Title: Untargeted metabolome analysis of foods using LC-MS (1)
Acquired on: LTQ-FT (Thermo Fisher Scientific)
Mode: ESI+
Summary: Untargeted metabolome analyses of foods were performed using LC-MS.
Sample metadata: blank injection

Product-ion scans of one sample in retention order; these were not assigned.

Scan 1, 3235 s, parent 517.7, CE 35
strong (>30%): 144.8 327.8 416.7 439.8 463.3 500.3

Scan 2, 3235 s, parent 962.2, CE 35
strong (>30%): 339.6

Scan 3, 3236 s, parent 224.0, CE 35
strong (>30%): 183.0
medium (5-30%): 200.6

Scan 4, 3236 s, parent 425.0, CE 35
strong (>30%): 208.5 406.1 407.2
medium (5-30%): 239.3 280.3 307.1 330.3 365.3 379.2 393.3

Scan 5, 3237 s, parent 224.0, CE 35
strong (>30%): 182.8
medium (5-30%): 200.9 206.3 207.1 214.6

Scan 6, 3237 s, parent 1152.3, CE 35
strong (>30%): 492.6
medium (5-30%): 471.6 916.9

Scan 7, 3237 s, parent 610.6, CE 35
strong (>30%): 281.0 580.3

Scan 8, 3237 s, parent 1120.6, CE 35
strong (>30%): 623.6 822.4 878.3 890.1 905.5 990.2

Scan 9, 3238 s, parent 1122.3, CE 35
strong (>30%): 318.9 787.2 890.4
medium (5-30%): 766.2 767.1 878.3 989.7 1053.0 1059.2 1122.1

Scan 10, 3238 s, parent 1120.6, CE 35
strong (>30%): 606.0 877.6 990.1 1067.7
medium (5-30%): 792.8

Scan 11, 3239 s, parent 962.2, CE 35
strong (>30%): 260.0 503.6 941.2

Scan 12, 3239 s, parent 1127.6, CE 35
strong (>30%): 1091.1 1109.1 1122.5
medium (5-30%): 683.5
